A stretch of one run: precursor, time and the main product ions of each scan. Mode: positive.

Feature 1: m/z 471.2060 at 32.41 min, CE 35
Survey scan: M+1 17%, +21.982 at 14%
* (453.2439, 19)
* (452.3725, 14)
* (427.2446, 9)
* (338.9968, 100)
* (320.9879, 74)
* (320.2795, 9)
* (309.1089, 22)
* (308.1658, 65)
* (301.2275, 6)
* (294.9838, 28)
* (294.2644, 6)
* (291.0974, 15)
* (290.1413, 25)
* (273.1305, 6)
* (176.9702, 15)
* (162.8144, 11)
* (159.1304, 11)
* (144.8376, 9)

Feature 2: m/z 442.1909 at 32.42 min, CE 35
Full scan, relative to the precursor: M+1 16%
* (424.2183, 6)
* (423.1968, 8)
* (374.0063, 5)
* (339.0286, 100)
* (338.3318, 33)
* (320.8511, 50)
* (320.2056, 6)
* (162.9691, 6)

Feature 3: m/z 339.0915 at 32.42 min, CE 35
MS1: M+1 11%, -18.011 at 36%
* (321.2245, 100)
* (311.1538, 11)
* (303.3241, 12)
* (302.6952, 5)
* (297.0836, 4)
* (295.2534, 4)
* (253.2271, 4)
* (176.9718, 13)
* (159.0754, 5)
* (141.1033, 4)

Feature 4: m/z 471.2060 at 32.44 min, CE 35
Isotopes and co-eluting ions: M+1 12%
* (453.2168, 15)
* (452.2841, 19)
* (425.0886, 6)
* (338.9761, 100)
* (320.7951, 59)
* (309.0274, 12)
* (308.1366, 59)
* (302.9690, 4)
* (294.9091, 24)
* (294.2226, 5)
* (291.1466, 13)
* (290.1436, 22)
* (272.1247, 6)
* (177.0592, 13)
* (162.8919, 17)
* (159.0766, 9)
* (145.0428, 5)
* (141.0284, 4)

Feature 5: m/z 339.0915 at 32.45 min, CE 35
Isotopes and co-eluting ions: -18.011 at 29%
* (321.2848, 100)
* (311.0935, 12)
* (303.1409, 16)
* (295.1536, 5)
* (253.1461, 4)
* (230.9668, 4)
* (177.0000, 17)
* (162.9376, 4)
* (159.1114, 9)
* (136.1405, 4)

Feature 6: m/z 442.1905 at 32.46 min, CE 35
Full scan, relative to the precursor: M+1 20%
* (424.1842, 6)
* (423.1389, 5)
* (374.1523, 4)
* (338.9139, 100)
* (338.1543, 14)
* (320.7643, 47)
* (163.0395, 5)

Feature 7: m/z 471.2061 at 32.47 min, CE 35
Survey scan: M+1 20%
* (453.1514, 20)
* (452.1914, 8)
* (427.2661, 8)
* (425.1165, 7)
* (338.9199, 100)
* (320.9211, 63)
* (309.1642, 19)
* (308.1740, 41)
* (302.8554, 6)
* (295.0691, 21)
* (294.3317, 10)
* (291.1817, 12)
* (273.1272, 9)
* (177.0982, 18)
* (162.8955, 9)
* (159.1068, 8)
* (145.0300, 5)
* (141.0312, 5)

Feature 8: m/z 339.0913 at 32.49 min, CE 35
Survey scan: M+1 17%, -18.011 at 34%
* (321.0368, 100)
* (311.1923, 9)
* (303.1756, 10)
* (177.0087, 12)
* (162.8786, 6)
* (158.8967, 7)

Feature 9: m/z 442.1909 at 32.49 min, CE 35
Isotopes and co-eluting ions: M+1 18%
* (424.2383, 5)
* (423.2316, 4)
* (338.9393, 100)
* (320.8527, 48)

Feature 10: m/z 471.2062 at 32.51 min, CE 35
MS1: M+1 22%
* (453.2540, 17)
* (452.2841, 14)
* (427.3511, 5)
* (339.0582, 100)
* (338.3653, 30)
* (321.0165, 70)
* (320.2579, 13)
* (309.0754, 20)
* (308.1420, 31)
* (294.7808, 39)
* (291.0048, 13)
* (290.0812, 9)
* (273.0675, 5)
* (245.1152, 11)
* (177.0174, 21)
* (162.9730, 16)
* (159.0308, 5)
* (145.0049, 5)

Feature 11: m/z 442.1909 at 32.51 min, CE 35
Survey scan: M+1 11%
* (424.2152, 6)
* (423.1750, 6)
* (338.7833, 100)
* (320.8732, 44)
* (319.9495, 7)
* (162.8715, 4)

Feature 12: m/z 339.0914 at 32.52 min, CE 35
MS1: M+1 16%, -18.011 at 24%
* (321.0181, 100)
* (311.1129, 7)
* (303.2793, 9)
* (177.1252, 9)
* (158.9859, 5)
* (141.0603, 6)

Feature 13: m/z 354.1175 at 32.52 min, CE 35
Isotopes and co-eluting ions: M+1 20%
* (336.1894, 24)
* (192.0220, 100)
* (174.0655, 33)

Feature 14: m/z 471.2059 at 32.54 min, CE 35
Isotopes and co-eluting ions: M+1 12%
* (461.5600, 5)
* (453.1535, 15)
* (452.2940, 14)
* (427.2339, 5)
* (339.0154, 100)
* (321.0648, 37)
* (309.1597, 10)
* (308.1976, 21)
* (303.2270, 4)
* (294.7333, 27)
* (291.1458, 14)
* (290.1713, 6)
* (245.2094, 5)
* (176.9183, 9)
* (162.8774, 11)
* (145.0669, 5)

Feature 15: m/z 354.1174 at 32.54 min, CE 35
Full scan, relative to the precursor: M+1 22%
* (336.1791, 24)
* (335.1842, 5)
* (192.0290, 100)
* (174.0216, 34)

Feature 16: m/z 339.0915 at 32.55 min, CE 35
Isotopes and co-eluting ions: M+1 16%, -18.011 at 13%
* (321.0407, 100)
* (311.1639, 5)
* (303.2307, 10)
* (177.1165, 12)
* (159.0264, 4)
* (141.0043, 4)

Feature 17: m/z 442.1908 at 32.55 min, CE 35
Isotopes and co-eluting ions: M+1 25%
* (424.2007, 10)
* (423.2318, 6)
* (338.9262, 100)
* (338.2807, 16)
* (320.8882, 49)
* (162.9819, 5)

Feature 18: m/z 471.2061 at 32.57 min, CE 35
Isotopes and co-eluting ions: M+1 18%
* (453.2473, 15)
* (452.2397, 15)
* (338.9448, 100)
* (320.9380, 65)
* (320.0520, 9)
* (309.2662, 13)
* (308.3352, 16)
* (294.8085, 23)
* (291.1166, 7)
* (290.3418, 5)
* (273.1778, 10)
* (176.9740, 10)
* (162.9299, 16)
* (158.9774, 6)
* (144.9528, 6)

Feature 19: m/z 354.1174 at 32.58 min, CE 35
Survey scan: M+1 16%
* (336.1875, 26)
* (335.1154, 7)
* (192.0065, 100)
* (174.0178, 35)

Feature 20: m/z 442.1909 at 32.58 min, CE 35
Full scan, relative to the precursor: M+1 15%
* (424.2962, 5)
* (423.2082, 6)
* (338.8144, 100)
* (320.9705, 40)
* (320.3405, 10)

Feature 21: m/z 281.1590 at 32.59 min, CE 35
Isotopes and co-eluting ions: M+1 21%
* (272.0359, 4)
* (263.0762, 7)
* (162.0608, 100)
* (136.0056, 31)
* (120.0120, 22)

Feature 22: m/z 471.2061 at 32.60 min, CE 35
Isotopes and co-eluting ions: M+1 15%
* (452.9477, 17)
* (338.9451, 100)
* (321.2230, 26)
* (309.0798, 11)
* (308.1431, 11)
* (302.9843, 7)
* (294.9983, 21)
* (294.2385, 7)
* (291.1538, 11)
* (272.8945, 6)
* (177.0838, 8)
* (162.9377, 16)
* (144.8831, 6)

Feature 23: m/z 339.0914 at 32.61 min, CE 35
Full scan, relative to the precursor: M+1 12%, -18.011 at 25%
* (321.1333, 100)
* (320.3705, 15)
* (311.1516, 6)
* (303.1506, 11)
* (279.1659, 4)
* (182.0258, 6)
* (177.0641, 21)
* (162.9198, 5)
* (159.0554, 6)
* (141.0049, 6)

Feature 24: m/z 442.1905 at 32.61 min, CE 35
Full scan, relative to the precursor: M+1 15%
* (424.3258, 5)
* (374.1056, 6)
* (338.8990, 100)
* (338.2123, 10)
* (320.8927, 38)
* (320.2683, 9)

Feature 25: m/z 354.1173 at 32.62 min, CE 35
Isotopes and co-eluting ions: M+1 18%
* (336.1519, 27)
* (335.0766, 6)
* (192.0358, 100)
* (174.0471, 40)

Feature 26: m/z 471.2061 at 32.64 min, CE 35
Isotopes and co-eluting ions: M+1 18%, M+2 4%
* (453.1590, 13)
* (452.2641, 11)
* (427.3263, 4)
* (339.0464, 100)
* (320.8712, 69)
* (309.1522, 7)
* (308.3148, 11)
* (303.0366, 5)
* (294.8521, 21)
* (291.0914, 10)
* (272.8618, 6)
* (177.0300, 13)
* (162.8984, 11)
* (158.9889, 6)
* (144.9005, 6)
* (141.0639, 5)

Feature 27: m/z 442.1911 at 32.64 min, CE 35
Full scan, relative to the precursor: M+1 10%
* (424.2975, 6)
* (423.2986, 5)
* (374.1393, 5)
* (339.0235, 100)
* (338.2863, 17)
* (320.9907, 41)
* (320.3178, 9)

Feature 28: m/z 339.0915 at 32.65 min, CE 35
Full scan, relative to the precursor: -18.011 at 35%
* (321.1114, 100)
* (320.2558, 16)
* (311.1393, 5)
* (303.1852, 12)
* (176.9957, 25)
* (159.1460, 9)
* (141.1397, 4)

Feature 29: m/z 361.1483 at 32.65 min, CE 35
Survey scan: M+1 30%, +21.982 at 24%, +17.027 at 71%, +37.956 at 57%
* (352.0440, 7)
* (344.0576, 6)
* (343.1871, 100)
* (342.2831, 15)
* (325.0997, 22)
* (324.2711, 5)
* (317.2099, 93)
* (315.2458, 6)
* (314.2114, 11)
* (307.2058, 20)
* (289.0956, 13)
* (265.1581, 7)
* (227.1682, 9)
* (198.8622, 65)
* (167.0491, 6)
* (163.0739, 7)
* (152.9209, 6)
* (135.0601, 7)

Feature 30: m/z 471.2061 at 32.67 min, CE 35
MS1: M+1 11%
* (453.2901, 16)
* (452.2782, 8)
* (436.1286, 4)
* (427.3265, 9)
* (338.9261, 100)
* (320.8637, 68)
* (308.9908, 13)
* (303.0388, 6)
* (295.1102, 16)
* (290.8021, 13)
* (245.1508, 4)
* (177.0010, 12)
* (162.9743, 13)
* (158.9721, 7)
* (144.9732, 5)
* (141.1321, 4)

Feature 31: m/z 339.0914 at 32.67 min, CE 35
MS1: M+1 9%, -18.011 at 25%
* (321.2100, 100)
* (311.2359, 10)
* (307.2605, 4)
* (303.2940, 16)
* (279.0405, 4)
* (253.1641, 6)
* (182.0347, 5)
* (177.1079, 31)
* (163.0435, 7)
* (158.9791, 13)
* (141.0195, 6)
* (135.9657, 6)

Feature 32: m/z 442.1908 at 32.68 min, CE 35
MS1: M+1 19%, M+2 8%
* (424.2952, 4)
* (423.2414, 4)
* (338.8383, 100)
* (320.9358, 40)
* (320.1794, 4)

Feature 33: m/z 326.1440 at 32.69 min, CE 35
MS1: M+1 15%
* (290.8821, 100)
* (272.9862, 15)
* (269.1658, 19)
* (268.1716, 4)
* (249.1477, 9)
* (231.0036, 18)

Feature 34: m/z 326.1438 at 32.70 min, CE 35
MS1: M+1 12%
* (291.0821, 100)
* (273.0969, 18)
* (269.1854, 14)
* (248.9672, 15)
* (231.1035, 21)

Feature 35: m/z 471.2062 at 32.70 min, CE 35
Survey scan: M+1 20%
* (453.1283, 15)
* (452.3650, 9)
* (439.9388, 5)
* (427.2799, 9)
* (390.0851, 5)
* (339.0005, 100)
* (321.0664, 26)
* (309.0634, 9)
* (308.2654, 7)
* (294.7104, 20)
* (291.0681, 8)
* (273.1303, 6)
* (267.1433, 4)
* (245.0486, 4)
* (229.1723, 5)
* (176.9386, 13)
* (162.9374, 7)

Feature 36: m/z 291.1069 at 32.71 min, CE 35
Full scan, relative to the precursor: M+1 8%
* (285.0377, 9)
* (276.2209, 7)
* (274.1597, 6)
* (273.1603, 100)
* (263.1428, 25)
* (259.0461, 9)
* (246.2740, 10)
* (245.0694, 40)
* (231.1062, 52)
* (212.1079, 6)
* (204.9322, 6)
* (204.0384, 10)
* (169.0588, 7)
* (168.1372, 21)
* (126.8793, 34)
* (126.0112, 9)
* (85.0011, 7)
* (83.9005, 9)

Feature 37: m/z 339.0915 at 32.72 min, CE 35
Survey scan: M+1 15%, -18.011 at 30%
* (324.2860, 5)
* (322.3515, 4)
* (321.2150, 100)
* (311.2506, 13)
* (303.3109, 13)
* (297.2882, 6)
* (295.2318, 7)
* (253.2093, 7)
* (177.0907, 28)
* (162.9624, 11)
* (159.0155, 10)
* (141.0080, 10)

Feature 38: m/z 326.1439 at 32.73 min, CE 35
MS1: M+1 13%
* (290.8526, 100)
* (272.9390, 14)
* (269.1884, 7)
* (249.0726, 11)
* (230.9276, 19)

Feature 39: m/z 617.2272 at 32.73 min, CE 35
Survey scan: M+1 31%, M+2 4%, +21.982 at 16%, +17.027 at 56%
* (604.4266, 61)
* (599.4529, 91)
* (592.5988, 75)
* (580.8060, 58)
* (566.0256, 67)
* (565.3857, 100)
* (564.4159, 77)
* (556.3623, 51)
* (547.5095, 54)
* (514.5251, 47)
* (504.2078, 49)
* (487.2040, 55)
* (486.0909, 91)
* (476.2131, 58)
* (455.3127, 58)
* (441.0779, 75)
* (413.1927, 56)
* (274.1265, 56)

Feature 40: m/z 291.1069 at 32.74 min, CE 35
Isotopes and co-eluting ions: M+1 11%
* (276.1468, 7)
* (273.1982, 100)
* (263.0973, 23)
* (255.1617, 8)
* (245.1909, 31)
* (244.2366, 8)
* (230.9308, 83)
* (213.0262, 8)
* (205.1738, 13)
* (204.1128, 8)
* (203.0674, 7)
* (169.0179, 10)
* (167.9631, 10)
* (133.0030, 8)
* (127.0552, 46)
* (126.0944, 10)
* (84.9071, 8)
* (83.8791, 10)

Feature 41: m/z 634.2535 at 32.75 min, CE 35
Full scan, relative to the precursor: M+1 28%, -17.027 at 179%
* (624.8256, 19)
* (622.7861, 15)
* (621.6123, 100)
* (616.3323, 16)
* (615.2584, 30)
* (612.4791, 8)
* (598.4860, 42)
* (592.8073, 14)
* (592.1157, 7)
* (588.6979, 14)
* (587.8356, 9)
* (569.3690, 10)
* (547.4765, 11)
* (546.2012, 10)
* (528.2620, 10)
* (502.3980, 12)
* (501.4907, 41)
* (374.2180, 7)

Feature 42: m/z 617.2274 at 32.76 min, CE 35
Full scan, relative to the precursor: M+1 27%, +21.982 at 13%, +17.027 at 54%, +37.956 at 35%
* (605.5636, 54)
* (600.6773, 27)
* (599.2042, 100)
* (598.5797, 25)
* (566.2443, 29)
* (565.5927, 84)
* (556.5971, 55)
* (551.4729, 31)
* (517.2648, 40)
* (504.0883, 34)
* (498.9405, 33)
* (487.3010, 26)
* (486.4086, 80)
* (467.9142, 31)
* (413.3436, 26)
* (393.3484, 26)
* (273.1139, 33)
* (217.2473, 32)

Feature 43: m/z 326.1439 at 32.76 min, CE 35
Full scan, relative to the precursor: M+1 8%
* (290.8457, 100)
* (273.0766, 15)
* (269.2173, 4)
* (248.8465, 13)
* (231.0444, 19)

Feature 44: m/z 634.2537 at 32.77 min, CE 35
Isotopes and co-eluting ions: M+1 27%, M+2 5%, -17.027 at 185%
* (624.4866, 20)
* (622.5157, 82)
* (621.6968, 100)
* (616.2156, 61)
* (610.2512, 22)
* (598.5897, 77)
* (592.5356, 21)
* (590.3609, 22)
* (587.4698, 30)
* (569.5502, 26)
* (567.9781, 77)
* (553.1924, 26)
* (548.4857, 33)
* (528.1658, 58)
* (502.3687, 31)
* (500.9564, 24)
* (429.3593, 17)
* (367.1483, 17)

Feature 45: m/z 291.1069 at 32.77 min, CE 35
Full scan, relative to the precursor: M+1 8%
* (273.0822, 100)
* (272.0910, 43)
* (263.1355, 13)
* (248.9873, 7)
* (246.1257, 8)
* (245.0821, 17)
* (231.0482, 51)
* (229.1491, 14)
* (213.0860, 11)
* (205.1872, 14)
* (204.2120, 18)
* (189.0385, 8)
* (169.0878, 19)
* (168.1103, 17)
* (126.9454, 33)
* (126.1549, 26)
* (109.0245, 9)
* (83.9610, 10)

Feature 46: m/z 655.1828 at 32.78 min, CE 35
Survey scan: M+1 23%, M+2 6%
* (637.3293, 8)
* (636.6368, 6)
* (613.1261, 6)
* (611.2371, 6)
* (598.3105, 6)
* (582.1996, 4)
* (567.2145, 100)
* (551.5672, 5)
* (525.3788, 8)
* (501.1906, 7)
* (493.1166, 5)
* (461.2371, 4)
* (434.5204, 7)
* (433.5015, 36)
* (363.2546, 8)
* (347.4004, 4)
* (345.3582, 6)
* (303.1099, 5)

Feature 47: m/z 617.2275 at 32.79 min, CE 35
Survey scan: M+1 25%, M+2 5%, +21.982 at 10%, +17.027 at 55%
* (608.1155, 19)
* (600.5173, 15)
* (599.6131, 35)
* (598.7645, 54)
* (565.6514, 100)
* (557.0540, 52)
* (556.4471, 13)
* (517.3389, 17)
* (498.5433, 50)
* (494.5802, 13)
* (468.2782, 15)
* (463.3328, 33)
* (453.7673, 15)
* (443.4697, 14)
* (439.7460, 16)
* (428.4219, 17)
* (343.0466, 15)
* (331.3077, 19)

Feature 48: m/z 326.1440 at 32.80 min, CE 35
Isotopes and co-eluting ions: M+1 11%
* (290.9301, 100)
* (290.2451, 15)
* (272.9821, 18)
* (249.0191, 12)
* (231.0381, 22)

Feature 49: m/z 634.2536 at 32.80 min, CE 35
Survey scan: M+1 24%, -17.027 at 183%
* (621.4936, 100)
* (617.4156, 15)
* (616.4056, 51)
* (615.4349, 38)
* (598.9678, 26)
* (598.3062, 39)
* (592.7166, 15)
* (589.2488, 20)
* (588.3603, 26)
* (587.3061, 14)
* (569.9821, 28)
* (569.2465, 28)
* (567.9842, 23)
* (561.0352, 31)
* (502.4169, 16)
* (501.4112, 14)
* (457.4638, 15)
* (250.0431, 15)

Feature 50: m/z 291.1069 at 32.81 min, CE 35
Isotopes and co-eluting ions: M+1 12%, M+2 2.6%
* (282.0380, 10)
* (273.1116, 100)
* (272.1254, 59)
* (263.1827, 15)
* (248.8788, 14)
* (246.1563, 7)
* (245.1250, 20)
* (230.9869, 68)
* (228.0467, 8)
* (213.0732, 9)
* (212.1457, 15)
* (204.1167, 26)
* (189.0023, 17)
* (169.0770, 23)
* (168.0665, 35)
* (126.9719, 33)
* (125.9305, 29)
* (83.8799, 20)

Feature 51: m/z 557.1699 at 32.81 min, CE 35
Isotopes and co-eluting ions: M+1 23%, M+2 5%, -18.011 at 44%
* (548.2057, 31)
* (545.8577, 14)
* (539.5502, 24)
* (538.6237, 100)
* (534.7887, 13)
* (527.7354, 11)
* (513.5583, 12)
* (512.1232, 12)
* (483.0939, 21)
* (475.4232, 15)
* (424.2217, 21)
* (421.4338, 11)
* (414.1194, 14)
* (394.1318, 18)
* (387.6979, 27)
* (317.2758, 14)
* (289.9840, 14)
* (235.1486, 13)

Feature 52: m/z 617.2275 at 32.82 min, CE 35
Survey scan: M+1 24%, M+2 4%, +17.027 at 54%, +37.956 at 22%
* (608.1441, 100)
* (602.5157, 46)
* (599.5960, 53)
* (598.6202, 34)
* (595.0557, 57)
* (581.3033, 49)
* (565.9922, 47)
* (565.3598, 78)
* (556.4099, 67)
* (551.6607, 39)
* (541.6526, 30)
* (537.3991, 32)
* (526.7964, 30)
* (512.1552, 37)
* (503.9659, 92)
* (498.8766, 36)
* (463.2384, 36)
* (273.9659, 29)

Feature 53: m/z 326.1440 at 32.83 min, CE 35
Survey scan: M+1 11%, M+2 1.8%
* (290.8990, 100)
* (272.9843, 16)
* (248.8992, 12)
* (231.0038, 18)

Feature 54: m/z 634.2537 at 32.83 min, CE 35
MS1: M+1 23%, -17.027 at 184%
* (622.4835, 29)
* (621.6641, 100)
* (618.7014, 10)
* (616.4768, 20)
* (615.7919, 18)
* (604.7572, 14)
* (592.5742, 18)
* (570.3287, 17)
* (569.5676, 39)
* (568.4694, 11)
* (565.7328, 11)
* (563.6907, 20)
* (514.2940, 14)
* (501.5255, 19)
* (470.0828, 10)
* (430.0615, 11)
* (380.1293, 12)
* (315.8496, 12)

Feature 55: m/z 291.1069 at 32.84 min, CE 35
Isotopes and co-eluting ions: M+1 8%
* (273.1647, 100)
* (272.2470, 68)
* (263.1513, 17)
* (255.0983, 8)
* (249.1320, 8)
* (248.2252, 8)
* (247.1913, 8)
* (245.0633, 18)
* (231.0644, 70)
* (213.1472, 11)
* (205.0428, 11)
* (204.1567, 19)
* (189.0662, 14)
* (169.0147, 24)
* (167.9633, 26)
* (127.0505, 31)
* (125.9485, 31)
* (83.9754, 20)

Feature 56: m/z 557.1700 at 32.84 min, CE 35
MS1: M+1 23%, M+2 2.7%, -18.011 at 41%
* (547.9072, 46)
* (539.3177, 100)
* (538.3665, 76)
* (526.5684, 23)
* (523.9078, 35)
* (519.5411, 31)
* (494.4668, 20)
* (493.6933, 22)
* (485.3583, 23)
* (479.0413, 38)
* (460.9886, 29)
* (435.4606, 29)
* (409.3361, 23)
* (403.2708, 53)
* (394.2955, 26)
* (381.2348, 35)
* (376.2763, 26)
* (214.1158, 20)

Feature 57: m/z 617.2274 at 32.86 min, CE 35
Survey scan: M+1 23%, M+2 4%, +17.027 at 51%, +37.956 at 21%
* (607.8051, 34)
* (599.7683, 38)
* (599.1202, 83)
* (594.9692, 42)
* (592.1956, 37)
* (581.5706, 22)
* (565.9355, 100)
* (556.4405, 93)
* (551.4312, 55)
* (538.7419, 21)
* (517.5786, 32)
* (516.8727, 28)
* (509.2957, 35)
* (504.3736, 45)
* (503.7339, 54)
* (486.2847, 67)
* (463.1620, 25)
* (455.2216, 25)

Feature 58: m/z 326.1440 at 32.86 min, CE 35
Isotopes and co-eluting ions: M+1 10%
* (290.8924, 100)
* (273.0030, 15)
* (248.9786, 11)
* (231.1264, 14)

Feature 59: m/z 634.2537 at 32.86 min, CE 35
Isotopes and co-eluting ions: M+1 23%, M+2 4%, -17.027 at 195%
* (622.0532, 18)
* (621.3857, 37)
* (615.3803, 25)
* (613.8502, 19)
* (612.6852, 33)
* (598.9391, 100)
* (592.7505, 66)
* (588.7917, 18)
* (584.6580, 21)
* (581.4583, 9)
* (570.1871, 15)
* (567.9068, 9)
* (557.2535, 12)
* (511.1328, 12)
* (502.2924, 13)
* (501.4758, 10)
* (439.3557, 9)
* (403.2911, 18)

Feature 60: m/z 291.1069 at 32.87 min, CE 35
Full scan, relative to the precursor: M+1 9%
* (273.1212, 100)
* (272.0614, 61)
* (262.9629, 9)
* (255.2687, 7)
* (246.1054, 10)
* (245.0686, 21)
* (231.1697, 54)
* (229.1313, 9)
* (228.1798, 8)
* (213.0941, 8)
* (205.1147, 12)
* (204.1648, 25)
* (188.9832, 15)
* (168.9912, 24)
* (167.9455, 34)
* (127.0635, 36)
* (126.0600, 40)
* (83.9487, 23)

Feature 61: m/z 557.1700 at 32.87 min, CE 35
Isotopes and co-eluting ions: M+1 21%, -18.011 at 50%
* (539.0852, 87)
* (538.4379, 100)
* (521.2316, 56)
* (520.3245, 27)
* (503.3818, 28)
* (483.4802, 31)
* (478.8913, 29)
* (471.0260, 24)
* (458.9003, 31)
* (425.1013, 33)
* (424.3496, 29)
* (402.7717, 52)
* (377.1561, 25)
* (353.2039, 40)
* (329.1396, 31)
* (321.9117, 31)
* (284.3401, 44)
* (236.0923, 32)

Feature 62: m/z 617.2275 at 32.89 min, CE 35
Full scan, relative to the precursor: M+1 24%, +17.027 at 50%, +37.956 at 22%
* (608.1671, 54)
* (599.1792, 100)
* (598.2539, 21)
* (590.0140, 10)
* (573.1163, 10)
* (572.1363, 15)
* (566.0655, 36)
* (565.4035, 67)
* (551.6820, 17)
* (541.3596, 10)
* (513.3322, 31)
* (504.5217, 31)
* (491.5092, 10)
* (456.5261, 13)
* (455.3488, 11)
* (442.1006, 12)
* (440.2957, 15)
* (416.2232, 13)

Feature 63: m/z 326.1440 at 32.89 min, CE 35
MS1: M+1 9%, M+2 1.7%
* (290.8626, 100)
* (273.1348, 14)
* (249.1118, 9)
* (231.0166, 21)

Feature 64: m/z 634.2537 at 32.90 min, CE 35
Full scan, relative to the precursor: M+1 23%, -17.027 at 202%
* (621.6422, 100)
* (617.1238, 18)
* (616.3085, 55)
* (615.2248, 19)
* (612.6030, 17)
* (598.7556, 67)
* (587.9359, 47)
* (568.5576, 34)
* (567.9106, 27)
* (558.6380, 31)
* (554.0811, 24)
* (549.4252, 37)
* (534.3537, 22)
* (528.1448, 32)
* (519.3635, 17)
* (502.4492, 19)
* (501.3520, 34)
* (300.0306, 20)

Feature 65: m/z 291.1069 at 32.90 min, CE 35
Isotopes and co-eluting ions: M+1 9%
* (273.1141, 100)
* (272.0503, 40)
* (263.2386, 14)
* (259.1443, 7)
* (249.1546, 8)
* (245.1708, 27)
* (231.1296, 48)
* (228.1451, 11)
* (213.1803, 17)
* (212.0822, 9)
* (205.1886, 9)
* (204.1312, 20)
* (189.1014, 14)
* (169.0818, 10)
* (168.0382, 26)
* (127.0272, 42)
* (126.0696, 21)
* (83.9824, 16)

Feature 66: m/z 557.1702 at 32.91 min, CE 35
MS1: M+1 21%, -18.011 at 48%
* (548.2460, 34)
* (543.2853, 20)
* (539.3276, 100)
* (538.2336, 48)
* (529.1874, 26)
* (521.2795, 40)
* (513.3486, 31)
* (511.2061, 16)
* (483.8563, 36)
* (479.0807, 17)
* (471.1644, 22)
* (467.0236, 36)
* (432.6907, 20)
* (424.9625, 23)
* (402.9691, 61)
* (394.3659, 21)
* (381.1335, 22)
* (290.3455, 17)

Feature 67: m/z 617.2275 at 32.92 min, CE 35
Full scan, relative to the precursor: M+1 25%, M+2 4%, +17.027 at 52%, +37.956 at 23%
* (601.4767, 30)
* (600.6378, 28)
* (599.4054, 92)
* (598.5284, 52)
* (594.9894, 46)
* (588.3988, 27)
* (576.3446, 71)
* (573.6865, 39)
* (565.7305, 100)
* (557.2004, 72)
* (556.1155, 45)
* (551.1594, 56)
* (527.1660, 37)
* (516.8235, 55)
* (503.7170, 100)
* (465.1320, 34)
* (455.0373, 28)
* (442.3673, 32)

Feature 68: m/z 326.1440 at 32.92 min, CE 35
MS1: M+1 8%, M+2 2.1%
* (290.8727, 100)
* (272.9637, 15)
* (248.9518, 11)
* (230.9399, 17)

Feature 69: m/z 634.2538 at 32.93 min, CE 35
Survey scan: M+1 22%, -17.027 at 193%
* (621.4971, 42)
* (617.4609, 26)
* (616.2667, 100)
* (611.5825, 18)
* (609.4874, 20)
* (598.6075, 16)
* (589.0385, 23)
* (588.2755, 60)
* (568.2571, 39)
* (562.0836, 19)
* (560.3920, 26)
* (528.4266, 22)
* (501.7040, 66)
* (482.1799, 22)
* (463.2269, 17)
* (452.2994, 19)
* (426.7548, 22)
* (349.0986, 21)

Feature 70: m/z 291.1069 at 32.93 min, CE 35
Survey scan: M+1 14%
* (273.1190, 100)
* (272.1469, 31)
* (263.0991, 19)
* (262.1605, 8)
* (255.2177, 10)
* (249.1391, 10)
* (248.2240, 6)
* (247.1298, 8)
* (245.2178, 19)
* (244.2188, 8)
* (234.9469, 5)
* (233.1297, 6)
* (231.1889, 28)
* (219.1794, 8)
* (217.1833, 6)
* (213.0090, 7)
* (189.0687, 5)
* (127.0013, 12)

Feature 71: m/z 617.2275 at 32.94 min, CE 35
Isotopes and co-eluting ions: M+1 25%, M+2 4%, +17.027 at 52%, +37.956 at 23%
* (608.8280, 18)
* (601.4246, 17)
* (600.3702, 100)
* (599.6683, 79)
* (584.5671, 43)
* (567.0663, 37)
* (566.0091, 48)
* (556.9030, 30)
* (552.5578, 21)
* (540.1378, 17)
* (529.3333, 22)
* (498.8665, 30)
* (485.3314, 25)
* (468.2325, 20)
* (449.0350, 32)
* (420.2767, 18)
* (379.4290, 17)
* (310.2399, 17)

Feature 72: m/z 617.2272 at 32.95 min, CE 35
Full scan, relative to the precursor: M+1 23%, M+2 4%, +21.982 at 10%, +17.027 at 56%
* (603.2084, 23)
* (600.9081, 15)
* (599.4053, 100)
* (598.4611, 98)
* (592.7573, 13)
* (565.6807, 38)
* (544.9529, 24)
* (534.3367, 39)
* (513.2932, 14)
* (511.2949, 19)
* (503.8657, 56)
* (494.1659, 17)
* (463.3204, 19)
* (455.4627, 19)
* (433.3246, 16)
* (400.8735, 23)
* (314.2512, 14)
* (244.1704, 14)

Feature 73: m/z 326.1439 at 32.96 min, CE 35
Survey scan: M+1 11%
* (290.8615, 100)
* (273.0620, 15)
* (248.8423, 13)
* (230.9420, 18)

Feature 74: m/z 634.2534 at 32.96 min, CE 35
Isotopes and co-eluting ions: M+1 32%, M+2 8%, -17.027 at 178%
* (621.5129, 38)
* (615.9365, 85)
* (615.1637, 87)
* (612.7155, 30)
* (598.6512, 100)
* (597.1018, 34)
* (587.8992, 30)
* (572.5139, 34)
* (569.3094, 67)
* (528.3279, 88)
* (513.5838, 33)
* (511.5598, 28)
* (501.7194, 39)
* (500.9732, 42)
* (500.2138, 43)
* (472.3971, 44)
* (385.2328, 38)
* (271.9470, 33)

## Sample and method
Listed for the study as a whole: Petroselinum crispum, blank sample
Acquired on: LTQ-FT (Thermo Fisher Scientific)
Run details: organism: Petroselinum crispum; tissue: shoot; treatment: cultivation shelf grown, 34S labeled
Title: LC-MS analysis of parsley
Repository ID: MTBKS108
